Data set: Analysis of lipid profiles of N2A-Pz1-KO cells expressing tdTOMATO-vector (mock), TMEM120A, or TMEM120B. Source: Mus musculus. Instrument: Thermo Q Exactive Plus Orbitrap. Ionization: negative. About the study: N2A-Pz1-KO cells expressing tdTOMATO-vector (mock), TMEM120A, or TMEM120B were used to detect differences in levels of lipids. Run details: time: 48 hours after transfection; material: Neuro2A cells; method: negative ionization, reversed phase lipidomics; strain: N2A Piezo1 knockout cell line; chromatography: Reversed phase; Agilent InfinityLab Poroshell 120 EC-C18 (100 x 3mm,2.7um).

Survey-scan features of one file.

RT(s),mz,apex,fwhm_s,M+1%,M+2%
862,1478.190,1.4e5,8,73,-
862,713.537,1.1e5,8,-,-
862,654.495,1.1e5,13,-,-
862,645.558,1.0e5,11,-,-
862,736.582,9.1e4,11,-,-
862,270.252,8.6e4,7,-,-
863,908.698,4.6e5,13,65,-
863,675.668,2.4e5,11,-,-
863,1648.286,2.0e5,13,122,-
863,825.605,2.0e5,12,-,-
863,1646.327,1.6e5,10,-,-
863,690.573,1.3e5,8,-,-
863,1688.279,1.1e5,7,-,-
863,781.597,5.7e5,13,28,-
863,895.665,4.1e5,15,-,-
863,954.702,2.5e5,16,-,-
863,833.614,1.6e5,8,-,-
863,1620.302,1.4e5,10,-,-
863,743.597,1.3e5,11,-,-
863,906.662,1.2e5,10,-,-
863,583.494,8.9e4,8,-,-
863,702.605,8.5e4,8,-,-
864,572.432,6.5e5,13,47,-
864,812.581,5.9e5,15,47,18
864,934.713,4.6e5,14,-,-
864,1364.297,4.4e5,10,42,-
864,845.651,1.5e5,5,-,-
864,717.582,1.4e5,16,-,-
864,1623.263,1.4e5,11,-,-
864,465.009,1.2e5,28,-,-
864,1690.292,1.0e5,6,-,-
864,1530.217,8.1e4,8,-,-
865,639.521,1.8e5,21,65,-
865,1645.325,1.7e5,12,-,-
865,821.649,1.4e5,18,-,-
865,852.613,1.3e5,16,-,-
865,527.395,1.2e5,16,-,-
865,759.606,7.8e4,9,-,-
865,761.596,7.0e4,6,-,-
866,784.588,1.9e5,15,-,-
866,999.573,1.6e5,10,55,-
866,940.667,1.6e5,16,60,-
866,227.054,1.4e5,37,-,-
866,768.594,1.4e5,11,-,-
866,217.003,9.9e4,13,-,-
866,1674.302,9.5e4,8,142,-
867,953.698,4.1e5,15,-,-
867,877.632,4.1e5,13,-,-
867,457.407,2.8e5,9,-,-
867,1129.594,1.7e5,14,79,-
867,1650.295,1.4e5,8,-,-
867,1687.333,1.1e5,9,89,-
867,1500.160,1.0e5,15,108,-
867,317.250,9.7e4,34,-,-
867,897.709,9.6e4,7,-,-
867,1573.234,9.0e4,6,-,-
867,297.280,7.5e4,8,-,-
868,628.544,6.2e5,10,49,35
868,956.661,6.1e5,14,65,23
868,638.573,4.9e5,22,37,-
868,850.614,3.1e5,13,57,-
868,1032.760,2.9e5,13,53,30
868,924.673,2.6e5,16,-,-
868,820.646,2.5e5,16,-,-
868,1546.213,1.8e5,13,76,-
868,583.567,1.5e5,9,-,-
868,920.677,1.0e5,4,-,-
868,1689.284,9.9e4,6,-,-
868,760.516,9.7e4,13,-,-
868,797.267,8.9e4,6,-,-
868,1132.569,8.3e4,8,-,-
868,721.544,8.1e4,8,-,-
868,488.383,8.1e4,5,-,-
868,422.408,6.5e5,11,21,-
868,701.570,2.9e5,10,42,-
868,477.392,2.8e5,9,-,-
868,933.709,2.3e5,16,-,-
868,592.567,1.3e5,11,-,-
868,463.452,1.2e5,17,-,-
868,926.613,1.2e5,11,-,-
868,501.414,1.1e5,9,-,-
868,569.553,1.1e5,8,-,-
868,909.681,9.8e4,11,-,-
869,671.527,4.3e5,11,44,-
869,936.672,3.8e5,13,59,-
869,603.476,2.9e5,9,35,-
869,689.538,2.1e5,16,-,-
869,737.595,1.9e5,13,-,-
869,541.466,1.8e5,9,-,-
869,854.594,1.3e5,13,-,-
869,1499.160,9.0e4,5,-,-
869,749.596,8.6e4,5,-,-
869,1441.195,8.0e4,9,86,-
870,744.591,4.5e5,13,55,-
870,665.536,2.5e5,15,53,-
870,1464.294,2.0e5,15,-,-
870,838.599,1.9e5,14,60,-
870,878.635,1.9e5,15,-,-
870,690.541,1.6e5,10,-,-
870,674.503,1.6e5,11,-,-
